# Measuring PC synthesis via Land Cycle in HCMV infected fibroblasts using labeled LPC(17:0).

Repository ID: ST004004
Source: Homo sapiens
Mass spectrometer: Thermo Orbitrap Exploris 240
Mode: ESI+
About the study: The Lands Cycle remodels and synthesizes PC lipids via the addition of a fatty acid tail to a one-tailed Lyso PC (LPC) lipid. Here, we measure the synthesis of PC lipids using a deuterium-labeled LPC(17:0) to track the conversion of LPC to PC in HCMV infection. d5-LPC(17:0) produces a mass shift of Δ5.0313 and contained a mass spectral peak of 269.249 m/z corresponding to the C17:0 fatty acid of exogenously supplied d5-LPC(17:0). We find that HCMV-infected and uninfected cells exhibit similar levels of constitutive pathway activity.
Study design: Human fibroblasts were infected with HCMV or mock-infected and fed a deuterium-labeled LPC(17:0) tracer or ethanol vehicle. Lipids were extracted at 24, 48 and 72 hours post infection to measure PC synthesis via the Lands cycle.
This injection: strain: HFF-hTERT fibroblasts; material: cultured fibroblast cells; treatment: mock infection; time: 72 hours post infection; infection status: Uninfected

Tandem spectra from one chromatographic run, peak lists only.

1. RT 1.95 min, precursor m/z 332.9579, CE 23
above 20% of base peak: 291.002, 332.958 | below 20%: 62.982, 127.838, 147.141, 183.861, 199.778, 276.986, 297.062, 304.960, 305.018, 309.013, 318.942

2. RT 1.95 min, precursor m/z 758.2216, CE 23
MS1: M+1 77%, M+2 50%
above 20% of base peak: 281.051, 299.062, 355.070, 359.028, 415.037, 429.089, 503.107 | below 20%: 149.045, 167.056, 221.085, 225.044, 239.095, 295.105, 331.112

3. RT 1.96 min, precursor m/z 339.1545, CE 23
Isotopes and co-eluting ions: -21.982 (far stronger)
above 20% of base peak: 62.982, 339.156 | below 20%: 57.939, 88.997, 172.879, 244.109, 257.078, 311.274, 320.940

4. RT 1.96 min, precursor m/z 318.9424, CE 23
above 20% of base peak: 305.017, 318.942 | below 20%: 275.007, 276.986, 287.006, 291.002, 300.165, 304.927

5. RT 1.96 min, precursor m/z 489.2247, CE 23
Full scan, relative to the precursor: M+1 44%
above 20% of base peak: 489.223 | below 20%: 80.948, 100.065, 138.906, 141.098, 157.954, 175.941, 196.027, 254.824, 256.822, 333.891, 391.763, 418.997, 456.886

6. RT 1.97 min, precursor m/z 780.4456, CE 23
above 20% of base peak: 254.824, 256.821, 372.739, 428.700, 430.696, 432.693, 488.657, 490.651, 546.613, 548.610, 604.571, 606.569 | below 20%: 370.743, 374.736

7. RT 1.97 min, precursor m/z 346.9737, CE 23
above 20% of base peak: 291.002, 305.018, 346.974 | below 20%: 177.051, 309.012, 323.029, 332.957

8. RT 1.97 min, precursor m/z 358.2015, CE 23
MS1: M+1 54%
above 20% of base peak: 67.081, 85.925, 146.190, 153.148, 181.024, 194.991, 198.053, 202.066, 263.964, 358.202

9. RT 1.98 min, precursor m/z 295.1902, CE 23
above 20% of base peak: 221.117, 295.188 | below 20%: 85.028, 85.052, 145.005, 166.182, 202.066, 225.947, 239.128, 277.215

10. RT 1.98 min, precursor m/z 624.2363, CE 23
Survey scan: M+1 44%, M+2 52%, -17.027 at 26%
above 20% of base peak: 191.111, 202.066, 231.096, 232.267, 257.153, 331.114

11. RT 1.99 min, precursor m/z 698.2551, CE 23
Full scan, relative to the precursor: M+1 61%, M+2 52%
above 20% of base peak: 84.031, 120.069, 163.883, 221.085, 239.095, 277.269, 295.102, 299.063, 331.114, 369.121, 550.276, 552.858

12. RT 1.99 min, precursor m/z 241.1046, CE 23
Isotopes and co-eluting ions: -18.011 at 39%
above 20% of base peak: 241.105 | below 20%: 118.977, 154.812, 166.060, 176.071

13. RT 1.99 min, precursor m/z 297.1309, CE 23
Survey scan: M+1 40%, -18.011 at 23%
above 20% of base peak: 196.980, 253.141, 297.131 | below 20%: 60.063, 62.982, 87.895, 177.822, 219.928

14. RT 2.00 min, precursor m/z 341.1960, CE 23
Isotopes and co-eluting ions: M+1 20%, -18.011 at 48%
above 20% of base peak: 173.096, 202.066, 341.193 | below 20%: 97.983, 99.080, 171.149

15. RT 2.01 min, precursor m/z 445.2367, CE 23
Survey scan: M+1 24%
above 20% of base peak: 445.237 | below 20%: 65.967, 226.869, 250.228, 327.142, 359.028, 415.194

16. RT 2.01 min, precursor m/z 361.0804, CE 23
above 20% of base peak: 276.986, 294.997 | below 20%: 64.004, 91.962, 261.843, 262.971, 318.943

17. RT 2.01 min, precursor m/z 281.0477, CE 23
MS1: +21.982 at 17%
above 20% of base peak: 55.018, 83.049, 144.941, 281.049

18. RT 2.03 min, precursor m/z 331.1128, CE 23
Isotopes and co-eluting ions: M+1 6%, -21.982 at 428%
above 20% of base peak: 62.982, 331.113 | below 20%: 70.100, 213.050, 222.913, 231.061, 253.131, 275.051, 290.111, 299.110, 313.125, 316.999

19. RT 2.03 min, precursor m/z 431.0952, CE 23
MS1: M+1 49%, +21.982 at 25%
above 20% of base peak: 431.095 | below 20%: 77.073, 80.948, 102.930, 117.096, 202.089, 270.737, 274.099, 339.693, 343.013, 361.026, 374.303, 379.012

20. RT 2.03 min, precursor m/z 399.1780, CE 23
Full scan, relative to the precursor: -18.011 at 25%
above 20% of base peak: 399.179 | below 20%: 64.690, 78.578, 82.668, 93.390, 102.329, 173.283, 204.644, 216.314, 367.134

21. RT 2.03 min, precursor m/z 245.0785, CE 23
above 20% of base peak: 231.035, 245.076 | below 20%: 183.014, 201.024, 213.024, 215.040, 221.264

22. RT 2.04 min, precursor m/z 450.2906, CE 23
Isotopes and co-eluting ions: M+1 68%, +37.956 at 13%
above 20% of base peak: 450.290 | below 20%: 71.997, 80.948, 106.031, 121.855, 184.093, 189.940, 217.971, 289.802, 297.896, 306.902, 331.113, 380.392, 435.259

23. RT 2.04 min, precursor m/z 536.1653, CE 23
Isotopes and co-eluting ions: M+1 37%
above 20% of base peak: 203.086, 281.052, 299.062, 415.037, 503.109 | below 20%: 60.070, 213.091, 223.063, 312.118, 315.339

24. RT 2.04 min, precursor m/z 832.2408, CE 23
above 20% of base peak: 203.085, 299.062, 331.113, 355.070, 429.089 | below 20%: 221.084, 225.042, 239.095, 281.051, 285.231, 359.028, 415.037, 503.110, 746.785

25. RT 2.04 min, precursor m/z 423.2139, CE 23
above 20% of base peak: 423.214 | below 20%: 87.979, 123.833, 280.984, 307.740, 413.275, 417.852

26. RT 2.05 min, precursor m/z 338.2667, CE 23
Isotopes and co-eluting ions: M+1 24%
above 20% of base peak: 338.267 | below 20%: 51.998, 58.890, 62.982, 82.076, 123.937, 145.026, 205.002, 214.215, 223.033, 305.926, 306.924

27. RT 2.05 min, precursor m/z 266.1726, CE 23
above 20% of base peak: 266.172 | below 20%: 59.040, 62.982, 83.049, 94.086, 107.049, 155.853, 166.917, 249.185

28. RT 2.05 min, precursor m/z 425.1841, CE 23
above 20% of base peak: 410.935 | below 20%: 80.948, 86.888, 98.108, 115.915, 249.002, 250.000, 273.054, 282.980, 377.231, 393.014, 411.935, 425.179

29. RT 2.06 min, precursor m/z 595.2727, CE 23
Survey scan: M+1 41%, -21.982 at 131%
above 20% of base peak: 595.272 | below 20%: 100.998, 125.004, 202.066, 202.089, 501.298, 521.604, 547.698

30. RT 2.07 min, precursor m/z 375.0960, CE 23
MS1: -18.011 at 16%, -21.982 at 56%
above 20% of base peak: 276.987, 291.002 | below 20%: 80.948, 123.109, 259.994

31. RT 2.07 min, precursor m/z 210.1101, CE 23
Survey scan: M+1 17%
above 20% of base peak: 210.110 | below 20%: 109.046, 116.149, 120.873, 136.084, 177.039

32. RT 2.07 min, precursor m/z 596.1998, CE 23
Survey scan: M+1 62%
above 20% of base peak: 596.200 | below 20%: 78.892, 87.992, 106.054, 152.168, 155.883, 236.867, 247.734, 351.686, 496.296, 584.579

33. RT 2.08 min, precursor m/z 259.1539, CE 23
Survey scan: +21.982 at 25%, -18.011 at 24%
above 20% of base peak: 52.955, 54.983, 65.013, 149.141, 203.107, 245.050, 246.976

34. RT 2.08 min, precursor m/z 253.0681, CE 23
above 20% of base peak: 120.065, 192.243, 202.066, 253.069 | below 20%: 102.047

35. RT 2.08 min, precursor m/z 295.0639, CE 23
above 20% of base peak: 58.969, 85.028, 86.922, 89.911, 106.080, 145.005, 221.117, 247.290, 277.179, 277.217

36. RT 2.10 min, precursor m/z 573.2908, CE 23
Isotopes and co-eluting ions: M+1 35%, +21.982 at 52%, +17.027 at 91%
above 20% of base peak: 272.800, 376.415, 498.933

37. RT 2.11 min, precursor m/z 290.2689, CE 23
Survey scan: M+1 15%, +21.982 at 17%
above 20% of base peak: 276.986, 290.269 | below 20%: 51.079, 75.044, 103.969, 137.910, 171.971, 246.975, 258.976, 260.991, 262.971

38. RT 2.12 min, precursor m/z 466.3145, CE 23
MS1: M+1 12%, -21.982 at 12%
above 20% of base peak: 466.314 | below 20%: 54.012, 75.031, 77.065, 93.997, 94.901, 122.106, 148.886, 320.255

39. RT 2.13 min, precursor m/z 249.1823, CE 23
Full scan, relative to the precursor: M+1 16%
above 20% of base peak: 249.183 | below 20%: 248.955, 249.106, 249.149

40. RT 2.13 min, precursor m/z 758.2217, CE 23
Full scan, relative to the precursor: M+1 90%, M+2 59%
above 20% of base peak: 281.051, 299.062, 355.070, 359.028, 415.037, 429.088, 503.107 | below 20%: 80.948, 149.045, 167.056, 221.085, 225.044, 239.095, 295.104

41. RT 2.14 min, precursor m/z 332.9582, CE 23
above 20% of base peak: 276.987, 291.002, 332.958 | below 20%: 62.982, 83.065, 108.088, 143.178, 212.876, 305.018, 318.943

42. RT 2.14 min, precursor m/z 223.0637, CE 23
above 20% of base peak: 223.064 | below 20%: 86.943, 104.927, 106.897, 124.835, 207.032

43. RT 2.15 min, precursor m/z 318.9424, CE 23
above 20% of base peak: 305.017, 318.942 | below 20%: 53.983, 109.048, 206.030, 275.007, 276.986, 287.007, 291.000, 293.016

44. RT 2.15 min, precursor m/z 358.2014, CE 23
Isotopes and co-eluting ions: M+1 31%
above 20% of base peak: 358.069, 358.205, 358.292, 358.368

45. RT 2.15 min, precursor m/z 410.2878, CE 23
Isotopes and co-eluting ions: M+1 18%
above 20% of base peak: 320.255, 410.288 | below 20%: 57.938, 89.002, 94.133, 102.857, 165.816, 220.035, 272.306, 274.227, 396.919

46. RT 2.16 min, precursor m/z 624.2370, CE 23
above 20% of base peak: 91.034, 135.005, 155.887, 221.084, 369.312, 374.082, 456.677, 612.982

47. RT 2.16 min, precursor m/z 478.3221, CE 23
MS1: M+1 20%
above 20% of base peak: 478.321 | below 20%: 57.029, 63.092, 134.978, 145.941, 392.934, 463.293

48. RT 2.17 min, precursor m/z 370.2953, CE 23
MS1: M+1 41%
above 20% of base peak: 355.069, 370.296 | below 20%: 102.949, 131.083, 278.038

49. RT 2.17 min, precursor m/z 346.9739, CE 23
above 20% of base peak: 291.001, 305.017, 346.973 | below 20%: 60.925, 60.963, 82.017, 180.991, 309.012, 325.854, 332.957

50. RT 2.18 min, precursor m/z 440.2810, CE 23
above 20% of base peak: 80.948, 311.130 | below 20%: 85.917, 176.800, 246.955, 268.006, 277.738, 310.134, 357.934, 425.951

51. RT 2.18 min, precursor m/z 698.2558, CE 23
above 20% of base peak: 80.948, 81.007, 225.043, 230.840, 239.095, 271.987, 369.123

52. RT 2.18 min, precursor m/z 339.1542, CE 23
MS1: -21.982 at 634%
above 20% of base peak: 62.982, 339.156 | below 20%: 54.895, 240.872

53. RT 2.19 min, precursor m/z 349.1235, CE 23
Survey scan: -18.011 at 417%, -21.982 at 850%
above 20% of base peak: 189.050, 289.102, 349.123 | below 20%: 62.982, 80.948, 158.966, 178.845, 187.906, 202.124, 230.170, 233.039, 248.921, 292.999, 307.015

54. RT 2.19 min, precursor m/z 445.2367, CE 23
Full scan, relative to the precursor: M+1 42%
above 20% of base peak: 445.237 | below 20%: 110.953, 111.981, 173.812, 185.220, 192.029, 359.029, 402.752

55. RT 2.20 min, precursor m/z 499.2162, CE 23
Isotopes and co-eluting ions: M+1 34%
above 20% of base peak: 80.948, 202.089, 223.022, 249.003, 295.009, 331.114, 410.423, 441.014

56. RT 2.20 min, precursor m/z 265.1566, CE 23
above 20% of base peak: 58.889, 58.992, 60.013

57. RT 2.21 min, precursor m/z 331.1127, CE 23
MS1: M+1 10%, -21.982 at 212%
above 20% of base peak: 62.982, 331.113 | below 20%: 67.913, 82.925, 91.989, 98.056, 194.981, 213.050, 231.060, 257.040, 305.135

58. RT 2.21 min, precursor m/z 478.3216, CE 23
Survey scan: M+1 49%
above 20% of base peak: 53.861, 80.948, 125.639, 130.458, 211.609, 353.963, 464.108

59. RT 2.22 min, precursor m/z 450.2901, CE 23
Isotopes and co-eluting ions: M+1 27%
above 20% of base peak: 450.290 | below 20%: 63.960, 69.951, 80.948, 127.855, 182.911, 231.233, 331.111, 393.081, 406.475

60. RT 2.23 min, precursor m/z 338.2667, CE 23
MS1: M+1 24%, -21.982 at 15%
above 20% of base peak: 338.267 | below 20%: 152.049, 176.182, 191.929, 225.807

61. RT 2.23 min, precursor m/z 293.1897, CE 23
above 20% of base peak: 293.190 | below 20%: 66.946, 122.998, 168.988, 273.698, 275.200, 278.984

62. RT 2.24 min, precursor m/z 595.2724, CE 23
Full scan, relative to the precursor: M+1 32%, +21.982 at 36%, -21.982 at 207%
above 20% of base peak: 595.272 | below 20%: 67.904, 157.191, 289.842, 299.189, 300.215, 344.813, 367.970, 521.196, 522.693, 533.275, 539.338, 551.281

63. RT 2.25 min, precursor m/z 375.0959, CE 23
above 20% of base peak: 276.986, 291.001 | below 20%: 125.864, 237.035, 258.053, 319.889

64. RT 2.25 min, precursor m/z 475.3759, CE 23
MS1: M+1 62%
above 20% of base peak: 52.922, 70.986, 80.948, 128.086, 143.010, 146.830, 182.842, 233.842, 339.154

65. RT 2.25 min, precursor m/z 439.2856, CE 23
above 20% of base peak: 80.948, 88.942, 182.011, 310.133, 368.228, 424.951, 439.288 | below 20%: 251.080

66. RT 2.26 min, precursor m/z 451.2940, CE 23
above 20% of base peak: 451.293 | below 20%: 68.978, 80.948, 146.027, 182.911, 331.113, 393.083

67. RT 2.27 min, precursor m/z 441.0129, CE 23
above 20% of base peak: 80.948, 172.882, 311.129, 312.134, 441.014 | below 20%: 54.972, 248.848, 366.939, 398.486, 426.950

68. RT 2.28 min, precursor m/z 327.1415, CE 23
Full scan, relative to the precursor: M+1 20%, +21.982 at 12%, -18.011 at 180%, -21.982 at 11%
above 20% of base peak: 327.141 | below 20%: 271.079

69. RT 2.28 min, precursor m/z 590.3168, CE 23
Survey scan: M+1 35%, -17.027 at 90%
above 20% of base peak: 64.000, 68.995, 84.003, 104.017, 175.036, 314.694, 335.175, 523.039, 576.909

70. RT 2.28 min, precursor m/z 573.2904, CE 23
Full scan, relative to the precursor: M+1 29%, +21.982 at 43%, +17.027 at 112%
above 20% of base peak: 69.018, 85.098, 141.003, 367.708, 390.404, 498.936

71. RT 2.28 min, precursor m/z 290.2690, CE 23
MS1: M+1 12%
above 20% of base peak: 290.269 | below 20%: 80.922, 97.123, 242.248, 260.992, 276.986

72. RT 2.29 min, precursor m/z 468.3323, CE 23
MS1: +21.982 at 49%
above 20% of base peak: 50.924, 80.948, 136.818, 171.065, 202.066, 260.737, 280.265, 283.291, 396.887

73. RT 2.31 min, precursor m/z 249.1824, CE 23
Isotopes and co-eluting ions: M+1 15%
above 20% of base peak: 249.182 | below 20%: 248.954

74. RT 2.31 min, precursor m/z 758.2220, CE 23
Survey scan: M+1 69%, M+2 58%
above 20% of base peak: 281.051, 299.062, 355.070, 359.029, 415.036, 429.088, 503.107 | below 20%: 80.948, 149.045, 167.056, 221.085, 225.043, 239.095, 341.018

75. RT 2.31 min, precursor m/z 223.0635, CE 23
above 20% of base peak: 223.064 | below 20%: 62.061, 66.066, 69.038, 73.065, 107.086, 135.117, 148.180, 167.144, 191.180, 207.033

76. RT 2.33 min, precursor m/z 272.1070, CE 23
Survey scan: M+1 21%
above 20% of base peak: 272.107 | below 20%: 58.065, 121.904, 171.845, 252.795

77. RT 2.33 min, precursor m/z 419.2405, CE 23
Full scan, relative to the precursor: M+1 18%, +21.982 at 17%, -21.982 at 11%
above 20% of base peak: 419.240 | below 20%: 67.914, 110.916, 155.191, 165.933, 356.778

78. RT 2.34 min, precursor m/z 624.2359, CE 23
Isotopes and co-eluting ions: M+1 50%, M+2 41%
above 20% of base peak: 73.021, 77.043, 148.852, 191.829, 202.066, 376.436

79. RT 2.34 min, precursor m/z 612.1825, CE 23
above 20% of base peak: 84.009, 85.111, 181.141, 250.750, 334.870, 356.071, 357.068, 358.069, 416.135, 417.312

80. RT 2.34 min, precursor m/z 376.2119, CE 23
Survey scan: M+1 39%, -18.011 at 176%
above 20% of base peak: 51.758, 53.381, 123.567, 129.560, 201.829, 292.004, 376.209

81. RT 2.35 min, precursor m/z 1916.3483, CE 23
above 20% of base peak: 169.288, 202.066, 331.114, 365.785, 437.871, 552.932, 1182.839, 1208.456, 1209.637

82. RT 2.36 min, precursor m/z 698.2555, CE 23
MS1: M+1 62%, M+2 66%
above 20% of base peak: 144.004, 221.084, 226.048, 229.134, 239.095, 295.103, 331.113, 359.057, 369.121, 520.004, 630.123, 640.237

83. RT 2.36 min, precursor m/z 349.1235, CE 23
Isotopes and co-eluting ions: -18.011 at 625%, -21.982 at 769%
above 20% of base peak: 189.050, 289.103, 349.123 | below 20%: 79.988, 155.015, 176.147, 195.073, 233.040, 263.751

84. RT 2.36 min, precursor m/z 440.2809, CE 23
above 20% of base peak: 80.948, 202.066, 311.130, 440.280 | below 20%: 52.020, 70.895, 109.001, 109.130, 172.882, 184.074, 217.863, 227.824, 352.783, 425.951

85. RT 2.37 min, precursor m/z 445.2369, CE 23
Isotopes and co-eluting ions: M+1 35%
above 20% of base peak: 445.237 | below 20%: 88.064, 107.101, 109.082, 136.082, 187.205, 192.931, 243.746, 312.945, 359.028, 379.313

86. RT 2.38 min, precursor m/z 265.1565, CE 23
above 20% of base peak: 89.100, 92.059, 113.075

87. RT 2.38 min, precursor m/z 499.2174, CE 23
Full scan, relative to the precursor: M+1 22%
above 20% of base peak: 88.905, 125.953, 295.009, 313.019, 441.013

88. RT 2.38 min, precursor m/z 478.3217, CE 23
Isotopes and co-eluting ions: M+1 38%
above 20% of base peak: 478.321 | below 20%: 463.294

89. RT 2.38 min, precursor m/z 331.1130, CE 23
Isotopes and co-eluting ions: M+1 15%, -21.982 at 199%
above 20% of base peak: 62.982, 331.113 | below 20%: 80.948, 202.066, 213.050, 231.060, 242.282, 253.131, 265.891, 305.135

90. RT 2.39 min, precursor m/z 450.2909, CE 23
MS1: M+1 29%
above 20% of base peak: 450.290 | below 20%: 80.948, 106.140, 136.031, 182.911, 222.002, 231.199, 357.264

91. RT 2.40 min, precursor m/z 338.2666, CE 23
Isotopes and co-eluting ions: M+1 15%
above 20% of base peak: 338.267 | below 20%: 68.961, 109.009, 134.936, 186.081, 191.775, 202.089, 258.134
